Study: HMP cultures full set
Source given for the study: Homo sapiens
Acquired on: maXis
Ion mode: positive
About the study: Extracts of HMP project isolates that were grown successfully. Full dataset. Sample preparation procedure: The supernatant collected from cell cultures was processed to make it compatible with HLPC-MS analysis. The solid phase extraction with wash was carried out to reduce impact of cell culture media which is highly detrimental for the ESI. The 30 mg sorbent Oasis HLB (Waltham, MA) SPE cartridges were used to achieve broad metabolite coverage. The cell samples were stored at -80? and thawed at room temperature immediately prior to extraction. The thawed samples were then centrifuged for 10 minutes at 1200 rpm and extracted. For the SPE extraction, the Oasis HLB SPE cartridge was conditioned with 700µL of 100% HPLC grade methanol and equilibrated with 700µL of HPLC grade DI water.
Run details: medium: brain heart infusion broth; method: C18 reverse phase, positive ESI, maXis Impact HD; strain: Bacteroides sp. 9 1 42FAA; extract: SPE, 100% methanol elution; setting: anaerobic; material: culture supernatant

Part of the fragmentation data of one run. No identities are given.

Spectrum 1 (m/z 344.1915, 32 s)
Minor (≤ 10 %)	84.0447 86.0961 117.0756 181.1022 188.1168 202.1334 209.0992 228.1116 230.1256 244.1351 245.1173 344.1909
Major (> 10 %)	102.0563 116.0727 187.1120 201.1289 227.1087 229.1242

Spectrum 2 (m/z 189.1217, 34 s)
Minor (≤ 10 %)	87.0984 120.0761 133.1035 141.0616 144.1179 171.1095
Major (> 10 %)	86.0948 132.0999 143.1160 189.1212

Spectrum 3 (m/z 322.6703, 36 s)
Minor (≤ 10 %)	84.0436 87.0990 102.0532 112.0864 144.1195 158.0909 171.0762 269.1223 304.1605
Major (> 10 %)	86.0584 86.0945 116.0689 143.0797 143.1161 159.0736 171.1113 175.1174 238.1190

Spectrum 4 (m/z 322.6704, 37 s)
Minor (≤ 10 %)	84.0406 112.0878 144.1164 158.0903 187.0731 300.1159 304.1579
Major (> 10 %)	86.0584 86.0949 102.0538 116.0674 143.0806 143.1163 159.0752 171.0754 171.1113 175.1176 238.1195

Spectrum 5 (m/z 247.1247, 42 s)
Minor (≤ 10 %)	87.0982 88.0415 110.0689 113.1067 136.0749 151.1012 155.1157 182.0824 183.1138 187.1424 199.1019 229.1156
Major (> 10 %)	86.0949 104.0510 116.0697 132.1003 201.1227 202.1242

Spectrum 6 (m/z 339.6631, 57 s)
Minor (≤ 10 %)	116.0703 129.1005 130.0639 141.0635 143.0793 158.0878 170.0582 171.0766 178.1040 205.0920 227.1008 284.1392
Major (> 10 %)	86.0581 120.0788 121.0822 175.1176 177.1017 238.1210

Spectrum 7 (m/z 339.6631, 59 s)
Minor (≤ 10 %)	102.0528 103.0548 112.0866 116.0688 121.0805 136.0762 143.0800 158.0916 159.0764 171.0744 205.0966 239.1036 300.1145
Major (> 10 %)	86.0584 120.0792 175.1167 177.1006 238.1197

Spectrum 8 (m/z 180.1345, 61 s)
Minor (≤ 10 %)	84.9955 101.1054 110.9553 123.0460 129.0634 129.0824 139.0461 143.9285 151.1169 163.1243 167.0115 170.1735 180.1338
Major (> 10 %)	84.0787 85.0811 86.0965 150.0722

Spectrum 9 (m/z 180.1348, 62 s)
Minor (≤ 10 %)	81.0284 112.0573 153.1376
Major (> 10 %)	84.0789 112.0224 121.0562 121.0714 125.1036 130.0901 136.0384 138.0755 139.9625 142.0250 151.0856 152.1055 164.1303 175.9808 180.1343

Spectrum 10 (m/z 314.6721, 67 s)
Major (> 10 %)	84.0789 86.0580 86.0931 87.1006 112.0858 116.0693 120.0796 130.0638 143.1153 149.0510 173.1284 175.1213 179.0450 197.1314 215.1341 230.1242 291.0603 312.1863

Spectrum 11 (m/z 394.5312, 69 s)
Major (> 10 %)	84.0434 102.0532 110.0700 120.0796 129.1020 130.0479 136.0728 148.0564 178.1314 187.1054 217.1407 223.1531 251.1505 309.1790 310.1812 318.6746 343.1235 376.1880

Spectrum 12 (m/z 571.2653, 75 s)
Minor (≤ 10 %)	104.0514 116.0718 127.0867 140.0779 158.0873 171.0737 187.1095 215.0823 243.0735 312.1626 357.1756 367.1602 419.1921 539.2742 540.2681
Major (> 10 %)	167.0795 255.1447 571.2642

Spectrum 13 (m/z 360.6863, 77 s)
Minor (≤ 10 %)	127.0865 171.1119 175.1100
Major (> 10 %)	84.0433 84.0786 86.0933 110.0702 116.0694 129.0990 130.0490 181.0624 227.1710 253.1260 262.1401 289.1551 303.1517 355.1609 360.6871

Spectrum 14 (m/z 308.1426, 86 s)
Major (> 10 %)	84.0416 84.0785 101.0669 111.0885 129.0659 129.0997 144.0727 146.0564 159.0905 170.0581 188.0717 189.0691 205.0963 206.0958 222.1273 240.1337 261.1375 284.1423

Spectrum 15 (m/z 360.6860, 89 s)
Minor (≤ 10 %)	93.0422 130.1043 166.0603 176.1168 226.1158 235.1179 253.1284 304.1556
Major (> 10 %)	84.0425 84.0792 86.0950 110.0688 116.0688 129.1010 289.1563 303.1547 333.0489 360.6858

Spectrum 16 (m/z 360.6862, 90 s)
Minor (≤ 10 %)	87.0963 155.0799 156.0762 166.0617 226.1196 235.1167 303.1554 355.1609
Major (> 10 %)	84.0442 84.0779 86.0936 110.0694 116.0685 129.1011 176.1184 289.1564 333.0492 360.6854

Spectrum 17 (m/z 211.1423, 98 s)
Minor (≤ 10 %)	87.1001 98.0575 100.9905 112.0857 116.0691 143.9936 147.1084 154.0714 158.9687 166.0912 167.0722 168.0128 168.0751 169.0888 183.1479 190.0008
Major (> 10 %)	86.0939 211.1408

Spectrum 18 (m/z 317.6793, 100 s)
Major (> 10 %)	84.0491 84.0748 86.0588 86.0938 116.0686 119.0488 129.0994 130.0481 136.0723 142.0835 147.0411 148.0546 171.1453 173.1281 199.1784 227.0972 244.1287 254.1460

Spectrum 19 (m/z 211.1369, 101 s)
Major (> 10 %)	86.0929 97.9874 98.0572 103.0544 116.0684 125.9825 130.0996 137.0709 150.1324 152.0865 157.0988 158.0858 166.0918 167.0673 168.0757 175.1133 183.1500 200.1057

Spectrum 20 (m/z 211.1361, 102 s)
Major (> 10 %)	82.0263 84.9609 86.0975 87.0961 96.0424 112.0906 115.0561 120.0685 129.1020 132.0030 136.1019 154.0709 155.1520 157.1077 158.1019 167.0443 185.0940 209.1320

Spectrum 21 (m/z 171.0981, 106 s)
Minor (≤ 10 %)	83.0160 86.0583 88.9822 98.0528 106.9872 113.9973 140.9452 152.9741
Major (> 10 %)	125.0296 129.0608 130.0040 132.0053 144.0794 148.0195 171.1000

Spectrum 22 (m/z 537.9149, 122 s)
Major (> 10 %)	86.0584 127.0491 129.0670 143.0805 145.0588 155.0742 171.0738 173.0538 198.0898 288.0792 303.1746 310.1716 331.1581 332.1610 350.1909 399.2005 416.2272 442.2437

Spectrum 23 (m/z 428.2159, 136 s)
Major (> 10 %)	84.0422 86.0944 101.0690 104.0509 110.0704 155.0892 166.0598 183.1477 217.1163 235.1172 266.1235 269.1058 296.1577 302.1442 314.1689 380.1712 380.6722 397.1631

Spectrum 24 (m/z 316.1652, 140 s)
Minor (≤ 10 %)	157.1067
Major (> 10 %)	84.0434 84.0791 86.0947 102.0535 104.0517 112.0845 120.0791 129.1013 130.0481 183.1219 188.0945 200.1483 213.0871 229.1555 240.1342 272.1342 273.1353

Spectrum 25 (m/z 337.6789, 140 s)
Minor (≤ 10 %)	84.0426 84.0781 86.0942 110.0697 120.0789 144.1188 191.1191 245.1305 268.1626
Major (> 10 %)	130.0479 136.0736 143.1165 147.0753 171.1116 227.1010 233.1277 244.1285 261.1216

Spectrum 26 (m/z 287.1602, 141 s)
Minor (≤ 10 %)	86.0947 113.0697 117.0717 129.1049 156.0950 157.1081 197.1017 215.1287 217.1329
Major (> 10 %)	112.0849 116.0692 120.0797 127.0848 142.0968 155.0793 169.1065 186.1326 214.1283

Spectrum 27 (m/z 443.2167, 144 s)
Minor (≤ 10 %)	136.0747
Major (> 10 %)	84.0792 86.0948 110.0690 116.0691 120.0796 129.1011 173.0903 266.1581 274.1500 298.1498 312.1484 371.6879 372.1880 377.1921 385.6854 386.1893 443.2119

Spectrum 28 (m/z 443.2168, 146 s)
Minor (≤ 10 %)	115.0834 136.0749 266.1590 386.1888
Major (> 10 %)	84.0783 86.0945 110.0691 116.0684 120.0782 129.1008 229.1537 312.1496 320.1659 371.6875 372.1887 372.6899 385.6839 443.2157

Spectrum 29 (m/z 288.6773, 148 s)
Minor (≤ 10 %)	83.0588 93.0429 95.0581 111.0713 117.0719 138.0647 161.1067 179.1345 206.1260 211.1427 224.1539 252.1520
Major (> 10 %)	86.0943 110.0693 116.0688 178.1320 223.1537 251.1481

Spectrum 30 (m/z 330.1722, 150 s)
Minor (≤ 10 %)	102.0542 130.0482 169.0901 194.1220 218.1349 246.1129 316.1628
Major (> 10 %)	84.0423 86.0945 116.0680 120.0793 143.1166 148.0589 171.1114 217.1303 227.1014 245.1112 268.1620

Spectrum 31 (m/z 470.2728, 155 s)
Minor (≤ 10 %)	112.0849 117.0730 386.2187
Major (> 10 %)	86.0940 116.0686 127.0850 143.1140 155.0789 169.1302 171.1109 229.1524 313.6909 327.6899 342.2032 385.2202 385.7225 398.7438 399.2436

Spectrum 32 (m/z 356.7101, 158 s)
Minor (≤ 10 %)	116.0684 197.0963 217.1331 337.1960
Major (> 10 %)	86.0946 120.0802 141.1009 152.0797 153.1004 155.1031 169.1029 183.1219 199.1783 212.1472 227.1729 229.1528 230.1569 240.1429

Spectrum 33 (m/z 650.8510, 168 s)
Minor (≤ 10 %)	86.0941 183.1485 213.0872 217.1312 231.1142 244.1291 245.1268 252.1328 337.2227 365.2145 594.3268 609.3435
Major (> 10 %)	136.0744 155.0797 173.1273 201.1228 230.1123 300.1891

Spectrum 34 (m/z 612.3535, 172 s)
Major (> 10 %)	86.0931 118.0810 120.0797 169.1303 171.1468 174.0633 199.1048 199.1430 200.1429 217.1337 227.1010 229.1518 245.1123 298.2090 342.1779 344.1815 455.2647 583.3239

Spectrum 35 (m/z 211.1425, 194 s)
Minor (≤ 10 %)	84.0797 87.0977 99.0606 138.1232 153.1203 155.0461 156.8493 170.9116 170.9535 177.0724 183.1480 186.9859 205.0047
Major (> 10 %)	98.0584 211.1412

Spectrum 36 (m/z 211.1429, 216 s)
Minor (≤ 10 %)	98.0573 112.0290 128.0867 131.9288 154.0776 158.9596 165.1332 167.1599 183.1125
Major (> 10 %)	86.0956 183.1423 211.1456

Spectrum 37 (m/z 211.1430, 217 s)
Minor (≤ 10 %)	96.0439 98.0573 105.0233 112.0278 125.9884 127.9311 129.0557 156.0768 158.0309 174.0192 174.0886 180.1461 185.1593 195.1348 209.0549
Major (> 10 %)	86.0921 199.1138 211.1410

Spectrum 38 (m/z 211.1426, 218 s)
Minor (≤ 10 %)	98.0570 114.0889 153.0934 154.0284 155.1057 170.9613 182.0189 184.8683 206.0319
Major (> 10 %)	86.0952 144.0121 153.0598 154.0779 211.1406

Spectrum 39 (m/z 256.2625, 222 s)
Minor (≤ 10 %)	82.9779 98.9744 105.0668 118.0843 135.1098 164.9850 177.9747 183.9447 186.8987 186.9875 212.0237 229.0343 235.1331 238.2569 252.9340
Major (> 10 %)	120.0787 226.2493 256.2610

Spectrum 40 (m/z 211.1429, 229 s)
Minor (≤ 10 %)	98.0573 122.0921 144.0284 153.9908 154.0719 167.1505 173.0473 183.0032 196.0687
Major (> 10 %)	86.0919 189.1471 211.1406

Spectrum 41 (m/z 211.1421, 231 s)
Minor (≤ 10 %)	86.0970 98.0484 115.9809 157.0433 166.0190 167.0716 175.0569 182.9960 183.1455
Major (> 10 %)	114.0948 126.1246 167.0097 194.1209 211.1418

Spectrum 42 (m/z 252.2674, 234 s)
Minor (≤ 10 %)	83.0792 153.0271 183.9130 191.0715 211.0302 228.1050
Major (> 10 %)	95.0864 252.2677

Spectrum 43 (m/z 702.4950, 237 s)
Minor (≤ 10 %)	95.0830 111.1181 119.0795 240.2673 252.2662 253.2556 271.2808 290.2998 375.9522 415.2154 416.2126 457.0671 505.8672 534.8403 702.4960
Major (> 10 %)	270.2791 288.2893 289.2914

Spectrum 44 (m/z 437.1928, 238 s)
Minor (≤ 10 %)	226.0502 265.1404 280.0207 311.2707 341.1717 358.9911
Major (> 10 %)	141.0188 156.0779 169.0941 184.1089 195.9589 214.9260 246.8660 314.8372 337.9414 370.8719 376.2658 437.1878

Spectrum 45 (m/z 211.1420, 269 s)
Minor (≤ 10 %)	76.9247 84.9552 98.0582 101.0052 109.0079 122.0588 141.0978 171.9619 183.1414 188.9637
Major (> 10 %)	86.0935 88.9539 100.0751 138.1266 186.9902 211.1431

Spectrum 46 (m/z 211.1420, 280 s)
Minor (≤ 10 %)	114.0897 126.0823 128.9714 133.0259 139.1230 154.0536 164.9859 168.1209 185.0712 185.9583 186.9681 196.0755
Major (> 10 %)	95.0847 149.0092 169.0726 183.1523 187.1122 211.1418

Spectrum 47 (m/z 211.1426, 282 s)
Minor (≤ 10 %)	84.9581 86.0074 86.0936 87.0965 124.0059 155.1551 167.9653 185.1664
Major (> 10 %)	138.1181 211.1465

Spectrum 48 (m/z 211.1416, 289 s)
Minor (≤ 10 %)	84.9597 130.9945 133.9622 142.9594 153.0681 154.0663 155.1567 169.0123 185.1661 209.0377
Major (> 10 %)	86.0960 98.0586 211.1453

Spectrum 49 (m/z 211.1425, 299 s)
Minor (≤ 10 %)	84.9580 125.0674 131.0613 168.0028 178.0209 193.2010 197.0476 205.0159
Major (> 10 %)	114.0513 169.0798 182.1255 183.1510 211.1463

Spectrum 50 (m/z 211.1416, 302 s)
Minor (≤ 10 %)	84.9560 86.0923 96.9949 132.0405 137.0659 149.0123 165.0054 175.0048 176.1048 199.0668 209.0830
Major (> 10 %)	83.0863 129.9924 140.1420 165.1331 185.1708 197.1203 211.1434

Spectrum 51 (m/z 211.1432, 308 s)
Minor (≤ 10 %)	84.9575 86.1008 97.0658 97.1017 100.9998 112.0284 122.0202 142.9999 169.9805 175.0896 193.9385
Major (> 10 %)	99.9889 127.0923 154.0730 211.1416

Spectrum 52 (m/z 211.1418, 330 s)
Minor (≤ 10 %)	143.9861 154.0704 155.1497 189.0035 192.1033
Major (> 10 %)	86.0950 100.0818 197.0651 211.1421

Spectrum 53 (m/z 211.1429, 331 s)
Minor (≤ 10 %)	90.8994 113.9765 131.9244 138.9637 140.1418 142.0496 155.0715 161.9818 171.0283
Major (> 10 %)	86.0934 138.1242 168.0291 177.1609 186.9263 211.1409

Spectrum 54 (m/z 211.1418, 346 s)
Minor (≤ 10 %)	93.8597 97.0641 147.9444 171.9023
Major (> 10 %)	84.9592 86.0965 154.0747 155.0809 155.9702 168.9162 185.1666 186.9748 211.1406

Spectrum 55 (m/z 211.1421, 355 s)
Minor (≤ 10 %)	127.0760 140.1399 154.0810 186.9962 187.0589 192.0863
Major (> 10 %)	86.0923 114.0879 125.9821 138.1275 151.1080 197.0147 211.1422

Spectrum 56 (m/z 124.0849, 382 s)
Minor (≤ 10 %)	78.0395
Major (> 10 %)	124.0853

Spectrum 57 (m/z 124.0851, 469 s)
Minor (≤ 10 %)	108.0499
Major (> 10 %)	83.0606 124.0851

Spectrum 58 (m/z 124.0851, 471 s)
Minor (≤ 10 %)	80.0501 83.0605 106.0728 115.9628
Major (> 10 %)	124.0855

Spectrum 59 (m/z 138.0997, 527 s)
Major (> 10 %)	79.0195 138.0996

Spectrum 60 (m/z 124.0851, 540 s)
Minor (≤ 10 %)	83.0568
Major (> 10 %)	124.0848
